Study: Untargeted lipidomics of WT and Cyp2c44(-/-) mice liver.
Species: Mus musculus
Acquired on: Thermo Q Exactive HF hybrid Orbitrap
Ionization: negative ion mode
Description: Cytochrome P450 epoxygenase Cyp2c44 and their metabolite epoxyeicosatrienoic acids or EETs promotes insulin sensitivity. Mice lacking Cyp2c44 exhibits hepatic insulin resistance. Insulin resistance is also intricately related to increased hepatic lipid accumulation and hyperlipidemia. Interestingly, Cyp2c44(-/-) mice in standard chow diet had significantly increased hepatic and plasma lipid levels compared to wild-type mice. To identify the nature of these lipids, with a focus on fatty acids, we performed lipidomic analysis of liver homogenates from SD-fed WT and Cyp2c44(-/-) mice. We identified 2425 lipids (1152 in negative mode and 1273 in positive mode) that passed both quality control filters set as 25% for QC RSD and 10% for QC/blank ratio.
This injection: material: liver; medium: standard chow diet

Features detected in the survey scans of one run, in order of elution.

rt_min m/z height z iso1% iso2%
1.74 464.1779 2.4e5 - - -
1.74 479.1718 2.2e5 - - -
1.74 539.2294 2.2e5 - - -
1.74 434.1672 2.1e5 - - -
1.74 497.2178 1.6e5 - - -
1.76 259.1191 1.5e6 - - -
1.76 341.1980 7.3e5 1 25 -
1.76 381.1334 5.6e5 - - -
1.76 408.1523 5.3e5 - - -
1.76 439.1755 4.9e5 - - -
1.76 323.1513 4.6e5 - - -
1.76 399.2203 3.9e5 - - -
1.76 466.1935 3.6e5 - - -
1.76 527.2675 3.6e5 - - -
1.76 547.3125 3.1e5 - - -
1.76 345.2292 2.8e5 - - -
1.76 221.1188 2.6e5 - - -
1.76 475.2919 2.2e5 - - -
1.76 583.2959 1.7e5 - - -
1.77 272.9595 1.3e6 1 28 -
1.77 413.2192 8.0e5 1 24 -
1.77 360.1761 2.9e5 - - -
1.77 457.2626 2.1e5 - - -
1.77 386.9407 1.7e5 - - -
1.80 253.1451 6.0e5 - - -
1.81 335.1277 4.7e5 - - -
1.81 383.2088 4.0e5 - - -
1.81 327.1824 3.1e5 - - -
1.81 498.2213 2.1e5 - - -
1.81 405.2659 1.9e5 - - -
1.83 221.0824 1.6e6 - - -
1.83 299.1875 1.5e6 - - -
1.83 323.1875 4.1e5 - - -
1.83 274.9568 3.7e5 - - -
1.83 365.1979 3.0e5 - - -
1.83 524.2364 3.0e5 1 43 -
1.83 522.2624 2.9e5 - - -
1.83 482.2250 2.5e5 - - -
1.83 420.2345 2.3e5 - - -
1.83 538.2524 2.1e5 - - -
1.83 209.1188 2.1e5 - - -
1.83 556.2636 1.6e5 - - -
1.83 337.1675 1.5e5 - - -
1.83 605.3548 1.4e5 - - -
1.83 613.2859 1.4e5 - - -
1.83 520.2802 1.2e5 - - -
1.85 499.3084 1.3e6 1 34 -
1.85 325.2032 1.2e6 1 21 -
1.85 385.1518 5.3e5 - - -
1.85 307.1927 3.6e5 - - -
1.85 455.2076 2.7e5 - - -
1.85 531.2988 2.5e5 - - -
1.85 471.2021 1.6e5 - - -
1.85 253.1088 1.3e5 - - -
1.85 665.3768 1.3e5 - - -
1.87 343.1773 1.0e6 - - -
1.87 473.2578 4.6e5 - - -
1.87 415.2160 3.9e5 - - -
1.87 493.1883 3.2e5 1 46 -
1.87 267.1607 1.6e5 - - -
1.87 472.2621 1.5e5 - - -
1.87 259.1555 1.3e5 - - -
1.89 501.3243 8.3e5 1 36 -
1.89 311.1877 5.0e5 - - -
1.91 439.2347 4.5e5 - - -
1.91 213.1502 3.8e5 - - -
1.91 497.2935 2.4e5 - - -
1.91 513.2490 1.5e5 - - -
1.91 478.2760 1.3e5 - - -
1.93 271.1921 5.7e5 - - -
1.93 269.1764 5.2e5 - - -
1.93 313.2033 4.6e5 - - -
1.93 243.1606 2.9e5 - - -
1.93 275.1506 1.7e5 - - -
1.95 369.1566 1.2e6 - - -
1.95 349.2033 4.4e5 - - -
1.95 251.1294 1.9e5 - - -
1.97 629.3354 2.5e5 - - -
1.97 467.1699 2.0e5 - - -
1.99 447.1892 4.5e5 - - -
1.99 351.1827 2.1e5 - - -
1.99 464.1787 1.9e5 - - -
1.99 405.1691 1.6e5 - - -
1.99 476.2491 1.4e5 - - -
2.01 391.2138 1.6e6 1 22 -
2.01 423.2036 1.3e6 - - -
2.01 399.2036 1.2e6 - - -
2.01 343.2136 8.5e5 - - -
2.01 285.2079 8.2e5 - - -
2.01 281.1767 7.5e5 - - -
2.01 343.2500 6.4e5 - - -
2.01 373.2241 5.8e5 - - -
2.01 383.2452 5.2e5 - - -
2.01 339.1824 5.2e5 - - -
2.01 399.2399 5.0e5 - - -
2.01 429.2502 4.7e5 - - -
2.01 351.2190 4.7e5 - - -
2.01 537.2554 4.5e5 - - -
2.01 596.3216 4.2e5 - - -
2.01 247.1345 4.0e5 - - -
2.01 435.1802 3.9e5 - - -
2.01 427.2346 3.8e5 - - -
2.01 455.2661 3.6e5 - - -
2.01 339.2187 3.5e5 - - -
2.01 381.2295 3.4e5 - - -
2.01 487.2919 3.3e5 - - -
2.01 485.2760 3.3e5 - - -
2.01 411.2400 3.1e5 - - -
2.01 529.3018 2.8e5 - - -
2.01 533.2970 2.5e5 - - -
2.01 395.2450 2.5e5 - - -
2.01 425.2556 2.5e5 - - -
2.01 301.2032 2.4e5 - - -
2.01 527.2865 2.4e5 - - -
2.01 287.2236 2.4e5 - - -
2.01 603.3399 2.2e5 - - -
2.01 319.1926 2.0e5 - - -
2.01 585.3281 1.9e5 - - -
2.01 601.3238 1.9e5 - - -
2.01 395.2085 1.9e5 - - -
2.01 387.2403 1.8e5 - - -
2.01 615.3389 1.8e5 - - -
2.01 573.3281 1.8e5 - - -
2.01 525.2696 1.7e5 - - -
2.01 675.3604 1.7e5 - - -
2.01 558.3009 1.7e5 - - -
2.01 691.3549 1.7e5 - - -
2.01 631.3334 1.7e5 - - -
2.01 561.3286 1.7e5 - - -
2.01 555.2791 1.7e5 - - -
2.01 555.3167 1.6e5 - - -
2.01 467.2651 1.6e5 - - -
2.01 569.2950 1.4e5 - - -
2.01 613.3215 1.4e5 - - -
2.01 681.3721 1.4e5 - - -
2.01 661.3444 1.3e5 - - -
2.01 576.3061 1.2e5 - - -
2.01 481.2435 1.1e5 - - -
2.03 445.2093 1.5e6 1 23 -
2.03 437.2919 1.4e6 - - -
2.03 283.1924 1.3e6 1 17 -
2.03 451.1754 1.3e6 1 23 29
2.03 478.1940 1.2e6 - - -
2.03 499.3079 1.2e6 - - -
2.03 377.2344 1.2e6 1 22 -
2.03 341.1617 1.1e6 - - -
2.03 359.2240 1.1e6 - - -
2.03 309.2084 9.7e5 1 20 -
2.03 367.2138 9.6e5 - - -
2.03 309.1722 8.8e5 - - -
2.03 341.2344 8.6e5 - - -
2.03 353.2346 8.5e5 - - -
2.03 375.2187 7.9e5 1 25 -
2.03 385.2609 7.8e5 - - -
2.03 357.2295 7.6e5 - - -
2.03 373.2032 7.5e5 - - -
2.03 313.2397 7.3e5 - - -
2.03 431.2662 7.2e5 - - -
2.03 297.2082 6.2e5 - - -
2.03 443.2663 6.2e5 - - -
2.03 311.1515 6.2e5 - - -
2.03 369.2295 5.7e5 - - -
2.03 335.2242 5.7e5 - - -
2.03 397.2243 5.6e5 1 21 -
2.03 323.1876 5.5e5 - - -
2.03 413.2557 5.4e5 - - -
2.03 355.2138 5.2e5 - - -
2.03 295.1562 5.2e5 - - -
2.03 295.1925 5.1e5 - - -
2.03 325.1671 4.7e5 - - -
2.03 397.2606 4.6e5 - - -
2.03 355.2503 4.3e5 - - -
2.03 399.2763 4.3e5 - - -
2.03 425.2197 4.2e5 - - -
2.03 441.2868 4.2e5 - - -
2.03 457.2821 4.1e5 - - -
2.03 447.2619 4.0e5 - - -
2.03 379.2505 4.0e5 - - -
2.03 385.2246 3.9e5 - - -
2.03 471.2607 3.7e5 - - -
2.03 371.2452 3.7e5 - - -
2.03 540.2731 3.6e5 - - -
2.03 427.2711 3.6e5 - - -
2.03 415.2715 3.5e5 - - -
2.03 527.3234 3.4e5 - - -
2.03 359.2444 3.3e5 - - -
2.03 439.2710 3.3e5 - - -
2.03 469.2813 3.2e5 - - -
2.03 471.2968 3.0e5 - - -
2.03 513.3066 3.0e5 - - -
2.03 357.2658 2.9e5 - - -
2.03 441.2503 2.9e5 - - -
2.03 353.1984 2.8e5 - - -
2.03 401.2557 2.8e5 - - -
2.03 543.3188 2.7e5 - - -
2.03 333.2084 2.5e5 - - -
2.03 291.1610 2.5e5 - - -
2.03 407.2079 2.4e5 - - -
2.03 541.3010 2.3e5 - - -
2.03 483.2966 2.3e5 - - -
